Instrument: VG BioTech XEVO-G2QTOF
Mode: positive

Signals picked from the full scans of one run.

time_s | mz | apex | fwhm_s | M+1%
762 | 254.154 | 2.4e2 | 6 | -
762 | 130.156 | 1.6e2 | 6 | -
763 | 70.063 | 1.5e2 | 6 | -
763 | 557.105 | 1.3e2 | 2 | -
763 | 349.173 | 4.5e2 | 7 | -
763 | 353.206 | 1.4e2 | 4 | -
764 | 289.152 | 2.6e2 | 4 | -
764 | 100.076 | 1.5e2 | 6 | -
764 | 350.169 | 1.3e2 | 6 | -
764 | 765.521 | 1.2e2 | 4 | -
764 | 233.076 | 1.7e2 | 2 | -
764 | 413.182 | 1.7e2 | 3 | -
764 | 526.230 | 1.6e2 | 7 | -
764 | 231.101 | 1.3e2 | 6 | -
764 | 88.077 | 1.2e2 | 11 | -
765 | 399.189 | 2.8e2 | 4 | -
765 | 129.065 | 2.5e2 | 11 | -
765 | 191.957 | 2.0e2 | 7 | -
766 | 124.086 | 4.5e2 | 13 | -
766 | 170.097 | 1.4e2 | 7 | -
766 | 102.092 | 2.2e2 | 11 | -
766 | 391.037 | 2.0e2 | 6 | -
767 | 137.965 | 3.7e2 | 8 | -
767 | 121.063 | 1.8e2 | 7 | -
768 | 201.978 | 4.6e2 | 4 | -
768 | 158.984 | 4.6e2 | 6 | -
768 | 144.987 | 3.5e2 | 4 | -
768 | 117.957 | 3.5e2 | 4 | -
768 | 92.503 | 3.3e2 | 4 | -
768 | 355.933 | 2.3e2 | 5 | -
768 | 108.026 | 1.3e2 | 4 | -
771 | 153.994 | 1.4e2 | 4 | -
771 | 154.996 | 1.4e2 | 6 | -
771 | 137.960 | 2.8e2 | 3 | -
771 | 166.990 | 1.8e2 | 6 | -
771 | 108.020 | 1.6e2 | 6 | -
772 | 187.985 | 1.3e2 | 3 | -
772 | 110.519 | 2.5e2 | 3 | -
772 | 100.511 | 2.2e2 | 6 | -
772 | 127.969 | 2.1e2 | 6 | -
772 | 224.998 | 2.0e2 | 2 | -
772 | 236.957 | 1.4e2 | 2 | -
773 | 143.039 | 3.2e2 | 4 | -
773 | 140.951 | 2.5e2 | 9 | -
773 | 224.981 | 2.2e2 | 3 | -
773 | 141.953 | 1.9e2 | 2 | -
773 | 169.969 | 1.8e2 | 3 | -
773 | 109.524 | 1.6e2 | 3 | -
773 | 117.959 | 1.6e2 | 3 | -
773 | 335.072 | 1.3e2 | 2 | -
773 | 151.977 | 1.2e2 | 3 | -
773 | 174.953 | 4.6e2 | 2 | -
773 | 124.957 | 2.3e2 | 2 | -
773 | 163.038 | 1.3e2 | 3 | -
773 | 199.030 | 1.2e2 | 4 | -
773 | 242.983 | 1.8e2 | 3 | -
773 | 170.963 | 1.6e2 | 6 | -
774 | 128.953 | 3.0e2 | 4 | -
774 | 156.993 | 2.0e2 | 2 | -
774 | 171.997 | 1.9e2 | 3 | -
774 | 111.986 | 1.4e2 | 2 | -
774 | 176.958 | 1.9e2 | 2 | -
774 | 258.908 | 1.7e2 | 3 | -
774 | 171.149 | 1.4e2 | 4 | -
774 | 241.886 | 4.5e2 | 1 | -
774 | 286.898 | 1.8e2 | 2 | -
774 | 149.993 | 3.2e2 | 1 | -
774 | 181.980 | 1.6e2 | 1 | -
775 | 257.925 | 2.1e2 | 2 | -
775 | 257.908 | 1.7e2 | 2 | -
775 | 182.958 | 4.6e2 | 2 | -
775 | 111.517 | 2.9e2 | 3 | -
775 | 286.909 | 2.6e2 | 1 | -
775 | 356.845 | 2.6e2 | 1 | -
775 | 353.834 | 2.3e2 | 2 | -
775 | 249.908 | 2.3e2 | 3 | -
775 | 188.960 | 1.9e2 | 16 | -
775 | 285.918 | 1.7e2 | 2 | -
775 | 169.001 | 1.5e2 | 1 | -
775 | 161.982 | 1.3e2 | 3 | -
775 | 253.912 | 2.6e2 | 1 | -
775 | 199.974 | 2.0e2 | 1 | -
775 | 313.820 | 1.5e2 | 3 | -
776 | 354.836 | 3.5e2 | 2 | -
776 | 249.915 | 3.4e2 | 2 | -
776 | 102.015 | 3.3e2 | 1 | -
776 | 201.979 | 2.1e2 | 1 | -
776 | 184.992 | 1.7e2 | 1 | -
776 | 199.970 | 1.3e2 | 1 | -
776 | 141.961 | 3.5e2 | 3 | -
776 | 186.985 | 2.6e2 | 12 | -
776 | 283.910 | 2.5e2 | 5 | -
776 | 341.805 | 2.3e2 | 3 | -
776 | 181.974 | 1.3e2 | 8 | -
776 | 144.983 | 4.4e2 | 5 | -
776 | 165.980 | 3.9e2 | 4 | -
776 | 243.883 | 2.3e2 | 5 | -
776 | 258.905 | 1.9e2 | 6 | -
776 | 253.904 | 1.5e2 | 2 | -
776 | 149.926 | 2.3e2 | 5 | -
777 | 102.012 | 3.5e2 | 6 | -
777 | 156.988 | 2.7e2 | 1 | -
777 | 146.980 | 2.1e2 | 5 | -
777 | 186.950 | 2.0e2 | 2 | -
777 | 140.991 | 1.5e2 | 4 | -
777 | 254.901 | 1.3e2 | 4 | -
777 | 143.035 | 3.3e2 | 1 | -
777 | 190.960 | 2.2e2 | 4 | -
777 | 166.985 | 1.7e2 | 3 | -
777 | 106.083 | 1.6e2 | 4 | -
777 | 242.883 | 2.7e2 | 8 | -
777 | 115.965 | 2.0e2 | 11 | -
777 | 149.932 | 1.6e2 | 13 | -
777 | 255.918 | 1.3e2 | 4 | -
777 | 153.011 | 1.2e2 | 6 | -
779 | 165.989 | 2.5e2 | 6 | -
780 | 128.949 | 4.5e2 | 14 | -
780 | 202.949 | 3.7e2 | 5 | -
780 | 98.515 | 2.6e2 | 9 | -
780 | 230.946 | 1.3e2 | 5 | -
780 | 109.021 | 2.8e2 | 8 | -
780 | 168.001 | 2.6e2 | 4 | -
780 | 111.986 | 2.4e2 | 5 | -
780 | 201.955 | 1.3e2 | 6 | -
781 | 195.992 | 4.6e2 | 15 | -
781 | 102.015 | 2.1e2 | 8 | -
781 | 242.982 | 2.0e2 | 9 | -
782 | 90.508 | 3.4e2 | 9 | -
782 | 147.965 | 1.4e2 | 6 | -
782 | 90.007 | 1.3e2 | 12 | -
782 | 172.958 | 3.1e2 | 4 | -
782 | 147.970 | 2.4e2 | 12 | -
782 | 156.991 | 1.9e2 | 8 | -
783 | 125.968 | 1.5e2 | 8 | -
784 | 282.907 | 2.4e2 | 8 | -
784 | 172.956 | 2.0e2 | 8 | -
784 | 167.998 | 2.0e2 | 6 | -
784 | 149.954 | 1.9e2 | 8 | -
784 | 111.983 | 1.7e2 | 10 | -
785 | 182.965 | 3.4e2 | 8 | -
785 | 183.987 | 2.7e2 | 8 | -
785 | 165.982 | 1.9e2 | 5 | -
785 | 180.987 | 1.7e2 | 13 | -
785 | 223.991 | 1.7e2 | 13 | -
785 | 303.883 | 1.4e2 | 13 | -
785 | 200.995 | 1.4e2 | 5 | -
785 | 98.511 | 4.3e2 | 10 | -
787 | 154.970 | 3.7e2 | 9 | -
787 | 97.971 | 2.5e2 | 6 | -
787 | 102.011 | 2.0e2 | 9 | -
787 | 304.892 | 1.7e2 | 6 | -
787 | 138.480 | 1.5e2 | 6 | -
788 | 202.958 | 2.0e2 | 5 | -
788 | 147.974 | 1.3e2 | 13 | -
789 | 199.987 | 3.7e2 | 8 | -
789 | 140.955 | 1.9e2 | 14 | -
789 | 108.962 | 1.6e2 | 8 | -
789 | 155.967 | 1.6e2 | 3 | -
789 | 241.878 | 2.1e2 | 7 | -
789 | 114.973 | 1.6e2 | 9 | -
789 | 178.995 | 1.3e2 | 4 | -
790 | 258.882 | 3.1e2 | 13 | -
790 | 137.963 | 2.1e2 | 7 | -
790 | 169.961 | 2.0e2 | 3 | -
791 | 96.960 | 4.3e2 | 11 | -
791 | 154.966 | 3.7e2 | 11 | -
791 | 236.940 | 1.6e2 | 5 | -
793 | 182.960 | 3.8e2 | 26 | -
793 | 140.996 | 2.0e2 | 4 | -
793 | 208.947 | 1.5e2 | 13 | -
793 | 126.955 | 1.4e2 | 5 | -
793 | 159.962 | 4.1e2 | 19 | -
793 | 142.957 | 3.3e2 | 12 | -
793 | 128.972 | 2.0e2 | 7 | -
793 | 140.948 | 1.8e2 | 4 | -
793 | 275.886 | 1.7e2 | 9 | -
795 | 145.926 | 1.4e2 | 4 | -
796 | 114.971 | 1.5e2 | 4 | -
796 | 276.894 | 1.2e2 | 10 | -
796 | 202.953 | 3.8e2 | 7 | -
796 | 169.965 | 2.6e2 | 7 | -
797 | 131.968 | 1.6e2 | 17 | -
798 | 154.988 | 3.0e2 | 4 | -
798 | 241.882 | 2.5e2 | 8 | -
798 | 126.967 | 1.3e2 | 4 | -
798 | 178.993 | 1.2e2 | 3 | -
798 | 180.989 | 2.1e2 | 4 | -
798 | 153.129 | 1.7e2 | 5 | -
799 | 199.989 | 3.6e2 | 3 | -
799 | 208.939 | 1.7e2 | 5 | -
800 | 183.989 | 2.2e2 | 8 | -
803 | 258.886 | 3.7e2 | 3 | -
803 | 130.010 | 2.3e2 | 6 | -
803 | 98.514 | 1.4e2 | 6 | -
803 | 114.971 | 1.4e2 | 6 | -
803 | 126.971 | 1.6e2 | 7 | -
803 | 112.956 | 1.4e2 | 4 | -
803 | 149.934 | 1.2e2 | 6 | -
804 | 238.928 | 1.3e2 | 5 | -
804 | 202.951 | 3.1e2 | 4 | -
